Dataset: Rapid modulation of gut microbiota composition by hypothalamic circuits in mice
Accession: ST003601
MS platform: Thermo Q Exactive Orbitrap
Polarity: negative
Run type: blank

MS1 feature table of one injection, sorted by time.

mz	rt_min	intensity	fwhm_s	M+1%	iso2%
328.9880	8.41	5.7e4	23	-	-
247.8928	8.41	5.5e4	13	-	-
332.8494	8.41	5.2e4	61	-	-
168.8765	8.41	5.0e4	23	-	-
149.9924	8.41	4.9e4	48	-	-
187.8548	8.46	1.7e5	71	-	-
270.9251	8.46	1.0e5	55	-	-
276.9608	8.46	8.9e4	113	-	-
171.8353	8.46	8.4e4	77	-	-
410.8270	8.46	8.0e4	71	-	-
216.8846	8.46	7.2e4	157	-	-
366.9848	8.46	6.0e4	16	-	-
308.9976	8.46	5.8e4	229	-	-
91.0191	8.46	4.4e4	23	-	-
275.8794	8.46	4.4e4	32	-	-
131.9581	8.46	4.3e4	23	-	-
227.9009	8.46	3.9e4	45	-	-
160.7894	8.52	7.9e4	32	-	-
162.7854	8.52	6.7e4	32	-	-
420.8453	8.52	5.0e4	45	-	-
171.0674	8.52	4.7e4	65	-	-
127.9406	8.52	4.0e4	23	-	-
132.9557	8.62	1.9e5	13	-	-
122.9769	8.62	9.2e4	65	-	-
96.9704	8.62	8.6e4	126	-	-
382.8321	8.62	8.0e4	97	-	-
280.9268	8.62	7.9e4	42	-	-
91.9909	8.62	7.8e4	84	-	-
162.8519	8.62	7.5e4	107	-	-
160.8549	8.62	7.5e4	61	-	-
241.9109	8.62	6.8e4	52	-	-
167.8346	8.62	6.2e4	58	-	-
368.8832	8.62	5.7e4	100	-	-
191.0107	8.62	5.5e4	26	-	-
90.9865	8.62	4.5e4	78	-	-
188.9427	8.62	3.7e4	39	-	-
402.7957	8.62	3.5e4	19	-	-
289.9082	8.68	2.2e5	126	-	-
125.8739	8.68	1.4e5	68	-	-
399.8346	8.68	9.4e4	42	-	-
367.8632	8.68	8.9e4	42	-	-
400.7983	8.68	7.7e4	139	-	-
444.8636	8.68	6.1e4	113	-	-
242.9077	8.68	4.8e4	29	-	-
184.9851	8.68	4.2e4	16	-	-
232.9167	8.68	4.1e4	32	-	-
138.0322	8.68	4.0e4	39	-	-
161.0469	8.68	3.6e4	36	-	-
268.9011	8.73	2.1e5	65	-	-
312.8988	8.73	2.1e5	29	-	-
262.9531	8.73	1.9e5	68	-	-
356.9076	8.73	1.5e5	36	-	-
442.8665	8.73	1.3e5	113	-	-
448.8459	8.73	1.3e5	35	-	-
430.8356	8.73	1.2e5	36	-	-
274.8793	8.73	1.0e5	52	-	-
245.9475	8.73	9.4e4	35	-	-
382.9003	8.73	9.0e4	48	-	-
82.9465	8.73	8.9e4	187	-	-
76.9693	8.73	8.9e4	32	-	-
298.9376	8.73	7.9e4	26	-	-
367.8860	8.73	7.6e4	97	-	-
580.7432	8.73	5.3e4	29	-	-
132.0314	8.73	5.2e4	91	-	-
134.9512	8.73	5.2e4	104	-	-
213.9282	8.73	4.4e4	29	-	-
168.9904	8.73	3.7e4	26	-	-
119.0362	8.79	1.6e5	32	-	-
176.8270	8.79	1.5e5	29	-	-
147.0311	8.79	1.4e5	61	-	-
514.2838	8.79	1.2e5	22	-	-
385.8734	8.79	1.1e5	74	-	-
149.0467	8.79	1.1e5	52	-	-
168.9067	8.79	9.2e4	100	-	-
508.8124	8.79	8.1e4	45	-	-
285.9085	8.79	6.9e4	23	-	-
144.0315	8.79	6.5e4	81	-	-
208.9217	8.79	6.0e4	45	-	-
270.8872	8.79	5.7e4	129	-	-
179.0573	8.79	4.9e4	32	-	-
76.9696	8.79	4.6e4	42	-	-
156.9451	8.79	4.5e4	32	-	-
248.9737	8.79	4.4e4	52	-	-
276.9687	8.79	4.0e4	39	-	-
290.8830	8.79	3.5e4	39	-	-
109.0420	8.84	1.6e5	1154	-	-
136.0528	8.84	1.6e5	19	-	-
113.0370	8.84	1.4e5	19	-	-
121.0533	8.84	1.0e5	26	-	-
122.0373	8.84	9.5e4	23	-	-
120.0580	8.84	9.1e4	29	-	-
174.9631	8.84	8.4e4	42	-	-
125.0368	8.84	7.6e4	87	-	-
137.0368	8.84	7.0e4	129	-	-
111.0214	8.84	6.6e4	100	-	-
442.7987	8.84	6.5e4	61	-	-
102.0206	8.84	6.2e4	133	-	-
123.0577	8.84	6.0e4	35	-	-
124.0165	8.84	6.0e4	75	-	-
129.0319	8.84	5.8e4	26	-	-
120.0215	8.84	5.2e4	155	-	-
126.0322	8.84	4.9e4	52	-	-
290.9055	8.89	1.7e5	123	-	-
365.8892	8.89	1.6e5	61	-	-
208.9433	8.89	1.2e5	133	-	-
297.9403	8.89	1.1e5	29	-	-
294.8882	8.89	6.6e4	55	-	-
348.8760	8.89	5.2e4	42	-	-
173.0828	8.89	4.2e4	26	-	-
121.0420	8.89	4.2e4	49	-	-
153.0317	8.89	4.0e4	39	-	-
72.9933	8.95	2.1e5	442	-	-
182.9979	8.95	1.6e5	49	-	-
293.8910	8.95	1.0e5	39	-	-
136.9372	8.95	8.9e4	55	-	-
148.0529	8.95	7.1e4	23	-	-
165.0316	8.95	5.7e4	26	-	-
95.0260	8.95	5.5e4	45	-	-
107.0264	8.95	4.5e4	42	-	-
71.0139	8.95	4.0e4	20	-	-
182.9829	9.00	2.2e5	29	-	-
94.0121	9.00	6.4e4	26	-	-
173.0577	9.00	6.2e4	81	-	-
212.9799	9.00	5.0e4	58	-	-
168.8767	9.00	3.4e4	42	-	-
135.0213	9.00	2.8e4	23	-	-
244.9855	9.05	1.6e5	168	-	-
344.9792	9.05	8.1e4	45	-	-
183.0005	9.05	7.3e4	26	-	-
299.8199	9.05	6.5e4	26	-	-
91.0170	9.05	6.3e4	26	-	-
376.8128	9.05	5.7e4	26	-	-
136.0164	9.05	4.3e4	39	-	-
217.8780	9.05	3.9e4	32	-	-
82.0414	9.05	3.6e4	58	-	-
134.0372	9.11	8.6e4	71	-	-
98.9077	9.11	5.3e4	219	-	-
164.0478	9.11	4.0e4	39	-	-
187.9303	9.11	3.1e4	29	-	-
302.8982	9.16	1.3e5	20	-	-
106.0422	9.16	8.0e4	42	-	-
260.9738	9.16	7.8e4	23	-	-
124.9852	9.16	6.5e4	26	-	-
123.0213	9.16	5.2e4	139	-	-
138.0321	9.16	4.6e4	235	-	-
300.9011	9.22	1.9e5	23	-	-
288.9469	9.22	1.7e5	23	-	-
287.9500	9.22	1.6e5	23	-	-
318.9573	9.22	1.0e5	36	-	-
262.9893	9.22	9.9e4	29	-	-
352.9426	9.22	9.5e4	26	-	-
392.9080	9.22	8.1e4	26	-	-
196.8434	9.22	5.3e4	155	-	-
112.9830	9.27	1.4e5	120	-	-
178.8850	9.27	5.9e4	46	-	-
215.0334	9.27	5.7e4	42	-	-
90.0284	9.27	4.5e4	39	-	-
216.8845	9.27	3.8e4	78	-	-
213.8802	9.33	5.3e4	36	-	-
183.0555	9.33	2.9e4	107	-	-
132.9557	9.38	1.8e5	29	-	-
187.8716	9.38	1.6e5	52	-	-
94.9259	9.38	1.0e5	36	-	-
162.7849	9.38	4.3e4	16	-	-
214.8920	9.38	3.2e4	23	-	-
180.8412	9.43	4.8e4	110	-	-
201.9532	9.43	4.4e4	39	-	-
189.0416	9.43	4.1e4	26	-	-
177.0415	9.43	3.8e4	23	-	-
127.0043	9.43	3.2e4	23	-	-
278.9191	9.43	3.0e4	26	-	-
136.9371	9.49	7.6e4	68	-	-
248.9584	9.49	7.4e4	39	-	-
145.0154	9.49	7.4e4	65	-	-
112.0054	9.49	4.3e4	306	-	-
112.0166	9.49	4.3e4	49	-	-
85.0047	9.49	3.7e4	97	-	-
172.0274	9.49	3.3e4	68	-	-
191.0107	9.49	2.7e4	29	-	-
273.8907	9.54	1.0e5	68	-	-
239.9458	9.54	8.0e4	61	-	-
165.0315	9.54	5.1e4	61	-	-
76.9692	9.54	4.9e4	26	-	-
331.0000	9.54	4.4e4	32	-	-
195.9065	9.54	4.1e4	36	-	-
226.8016	9.54	4.0e4	120	-	-
122.0010	9.54	3.9e4	55	-	-
90.9857	9.54	3.9e4	26	-	-
357.9075	9.54	3.8e4	61	-	-
127.9406	9.54	3.6e4	78	-	-
189.0777	9.54	3.6e4	52	-	-
175.0259	9.54	3.4e4	42	-	-
137.0004	9.54	3.0e4	49	-	-
168.9904	9.54	2.8e4	36	-	-
63.9925	9.60	1.5e5	126	-	-
131.0361	9.60	1.4e5	78	-	-
262.9531	9.60	1.3e5	65	-	-
374.9182	9.60	7.2e4	55	-	-
348.8760	9.60	5.3e4	49	-	-
139.0161	9.60	4.7e4	68	-	-
294.9822	9.60	4.6e4	23	-	-
443.8663	9.60	3.5e4	42	-	-
248.9739	9.60	3.3e4	23	-	-
182.9221	9.65	1.7e5	84	-	-
341.8355	9.65	1.6e5	55	-	-
385.8733	9.65	1.1e5	36	-	-
100.0049	9.65	1.0e5	197	-	-
208.9253	9.65	8.7e4	36	-	-
508.8123	9.65	8.6e4	58	-	-
270.8982	9.65	8.0e4	45	-	-
163.0261	9.65	6.4e4	117	-	-
247.9886	9.65	4.8e4	36	-	-
243.8993	9.65	4.7e4	42	-	-
150.9926	9.65	4.7e4	45	-	-
362.8753	9.65	4.5e4	61	-	-
276.9687	9.65	4.0e4	58	-	-
155.8754	9.65	3.8e4	26	-	-
329.8098	9.65	3.7e4	58	-	-
224.9092	9.65	3.7e4	26	-	-
182.9828	9.70	1.9e5	123	-	-
372.8657	9.70	1.0e5	65	-	-
118.9054	9.70	7.8e4	81	-	-
156.0063	9.70	5.9e4	162	-	-
502.7659	9.70	5.3e4	42	-	-
159.0675	9.70	5.0e4	87	-	-
246.9584	9.70	4.4e4	94	-	-
178.8410	9.70	3.7e4	39	-	-
196.9030	9.70	3.3e4	36	-	-
316.9270	9.70	3.2e4	90	-	-
192.9334	9.70	2.5e4	32	-	-
371.8685	9.76	1.6e5	71	-	-
235.9586	9.76	1.4e5	49	-	-
430.8353	9.76	1.1e5	55	-	-
279.9296	9.76	9.9e4	58	-	-
346.8790	9.76	9.4e4	113	-	-
360.8792	9.76	6.0e4	71	-	-
184.9195	9.76	3.9e4	36	-	-
157.0521	9.76	3.8e4	19	-	-
187.9360	9.76	3.4e4	48	-	-
118.0173	9.76	3.0e4	42	-	-
135.0312	9.81	1.8e5	162	-	-
88.0046	9.81	1.1e5	448	-	-
62.9853	9.81	8.6e4	158	-	-
61.9903	9.81	8.6e4	16	-	-
238.9495	9.81	7.5e4	71	-	-
352.8572	9.81	6.0e4	49	-	-
144.0314	9.81	5.9e4	61	-	-
289.8846	9.81	4.6e4	32	-	-
153.0317	9.81	4.4e4	55	-	-
143.9825	9.81	3.8e4	39	-	-
173.8322	9.81	3.4e4	32	-	-
154.0157	9.81	3.1e4	94	-	-
340.8705	9.87	1.0e5	78	-	-
340.8387	9.87	7.0e4	71	-	-
174.0418	9.87	5.7e4	58	-	-
62.0013	9.87	4.5e4	71	-	-
269.9008	9.87	4.3e4	26	-	-
315.9355	9.87	4.0e4	78	-	-
189.0414	9.87	3.6e4	23	-	-
150.9717	9.92	4.2e4	23	-	-
136.0163	9.92	3.9e4	209	-	-
349.8671	9.92	3.7e4	16	-	-
164.0477	9.97	3.7e4	148	-	-
166.0552	9.97	3.5e4	26	-	-
182.9982	10.03	1.5e5	68	-	-
165.0203	10.03	1.2e5	62	-	-
171.0674	10.03	6.9e4	52	-	-
378.8898	10.03	6.1e4	55	-	-
246.0572	10.03	4.1e4	29	-	-
61.9752	10.03	3.6e4	94	-	-
179.9816	10.03	3.4e4	42	-	-
336.8905	10.03	3.2e4	39	-	-
196.8432	10.03	3.1e4	23	-	-
186.9347	10.08	1.7e5	52	-	-
337.8433	10.08	5.6e4	55	-	-
412.8241	10.08	4.7e4	42	-	-
143.9531	10.08	3.7e4	36	-	-
132.0315	10.08	3.3e4	16	-	-
203.9373	10.14	2.2e5	94	-	-
313.8860	10.14	2.0e5	49	17	-
408.8810	10.14	1.3e5	29	-	-
188.9427	10.14	1.2e5	52	-	-
157.9322	10.14	1.1e5	52	-	-
223.9005	10.14	6.5e4	20	-	-
231.9200	10.14	6.3e4	32	-	-
175.9427	10.14	6.0e4	65	-	-
235.9416	10.14	5.9e4	62	-	-
156.9451	10.14	5.3e4	20	-	-
142.9451	10.14	5.3e4	55	-	-
76.9692	10.14	4.6e4	16	-	-
120.9026	10.14	3.7e4	39	-	-
378.8784	10.14	3.6e4	42	-	-
345.8577	10.14	3.0e4	23	-	-
157.9773	10.19	2.0e5	71	-	-
249.9423	10.19	1.8e5	52	-	-
133.0154	10.19	1.5e5	65	-	-
420.8458	10.19	8.0e4	39	-	-
129.9375	10.19	7.1e4	49	-	-
366.8576	10.19	7.0e4	45	-	-
185.9483	10.19	6.5e4	26	-	-
92.0107	10.19	6.3e4	91	-	-
76.9697	10.19	5.3e4	16	-	-
388.8759	10.19	5.2e4	42	-	-
124.9852	10.19	4.3e4	36	-	-
324.0738	10.19	4.1e4	16	-	-
311.8434	10.19	4.0e4	29	-	-
142.9913	10.19	3.7e4	20	-	-
177.0414	10.19	3.6e4	23	-	-
90.9858	10.19	3.5e4	32	-	-
315.8338	10.19	3.4e4	16	-	-
498.8224	10.19	3.0e4	61	-	-
71.0139	10.19	2.8e4	119	-	-
159.9480	10.19	2.5e4	26	-	-
336.8595	10.19	2.2e4	42	-	-
130.9312	10.24	1.8e5	280	-	-
295.9204	10.24	1.4e5	97	-	-
208.9741	10.24	1.4e5	100	-	-
267.9525	10.24	1.4e5	58	-	-
61.9902	10.24	9.4e4	13	-	-
94.9813	10.24	5.2e4	45	-	-
178.8442	10.24	5.0e4	210	-	-
212.9799	10.24	4.3e4	126	-	-
330.9995	10.24	4.3e4	26	-	-
164.9485	10.30	1.7e5	16	-	-
300.9117	10.30	1.3e5	126	-	-
82.9465	10.30	6.8e4	110	-	-
373.8980	10.30	6.2e4	91	-	-
121.0420	10.30	3.8e4	122	-	-
135.0212	10.30	2.9e4	129	-	-
129.0319	10.30	2.8e4	16	-	-
169.0629	10.35	2.6e4	39	-	-
332.9566	10.40	7.9e4	32	-	-
100.9345	10.40	6.2e4	113	-	-
188.9826	10.40	3.9e4	32	-	-
115.9220	10.40	3.5e4	26	-	-
380.8758	10.40	2.5e4	36	-	-
316.8855	10.40	2.1e4	26	-	-
302.9249	10.46	1.1e5	16	-	-
196.9476	10.46	7.8e4	16	-	-
162.9411	10.46	6.0e4	19	-	-
145.9509	10.46	5.5e4	16	-	-
118.9321	10.46	5.0e4	23	-	-
113.0370	10.46	3.7e4	138	-	-
297.9171	10.46	3.6e4	22	-	-
184.9196	10.46	2.7e4	29	-	-
442.9057	10.51	3.7e4	48	-	-
366.9250	10.51	2.9e4	45	-	-
393.9054	10.57	6.1e4	84	-	-
91.0191	10.57	3.9e4	45	-	-
112.0167	10.57	3.8e4	61	-	-
90.0284	10.57	3.4e4	23	-	-
304.8950	10.57	2.4e4	52	-	-
162.8402	10.62	1.8e5	23	-	-
262.9895	10.62	7.4e4	97	-	-
469.8854	10.62	6.0e4	91	-	-
294.9823	10.62	4.0e4	74	-	-
410.9341	10.62	2.3e4	45	-	-
159.8879	10.67	6.9e4	97	-	-
408.8580	10.67	5.7e4	45	-	-
156.9765	10.67	4.0e4	58	-	-
127.9406	10.67	2.6e4	26	-	-
189.8588	10.73	1.6e5	23	-	-
61.9864	10.73	1.1e5	19	-	-
446.8770	10.73	4.4e4	29	-	-
122.0010	10.73	3.8e4	29	-	-
216.8774	10.73	3.6e4	16	-	-
125.0006	10.78	3.9e4	135	-	-
367.8628	10.78	2.6e4	16	-	-
271.9244	10.78	2.0e4	29	-	-
240.9456	10.84	1.1e5	165	-	-
299.9190	10.84	9.7e4	74	-	-
368.9001	10.84	5.8e4	45	-	-
186.9304	10.84	4.2e4	61	-	-
94.9960	10.84	3.6e4	29	-	-
94.0054	10.84	3.6e4	77	-	-
172.0275	10.84	2.6e4	45	-	-
366.9850	10.84	2.6e4	35	-	-
348.8759	10.84	1.8e4	23	-	-
364.9284	10.89	2.2e5	55	18	-
238.9786	10.89	1.3e5	19	-	-
346.9173	10.89	2.5e4	55	-	-
225.9585	10.89	2.1e4	32	-	-
308.9328	10.94	9.7e4	80	-	-
118.0173	10.94	3.0e4	42	-	-
139.0525	10.94	2.7e4	74	-	-
436.8870	11.00	4.7e4	42	-	-
91.0140	11.05	8.5e4	80	-	-
119.0262	11.05	2.5e4	77	-	-
161.9688	11.10	8.3e4	55	-	-
354.9385	11.10	7.2e4	84	-	-
112.9907	11.16	1.2e5	77	-	-
157.9718	11.16	6.4e4	39	-	-
504.8737	11.16	2.4e4	23	-	-
140.0116	11.21	2.3e4	26	-	-
126.0321	11.26	5.1e4	187	-	-
66.0097	11.32	1.4e5	255	-	-
101.9819	11.32	6.7e4	167	-	-
468.8965	11.32	2.9e4	29	-	-
530.8645	11.32	2.7e4	16	-	-
147.9714	11.37	3.3e4	23	-	-
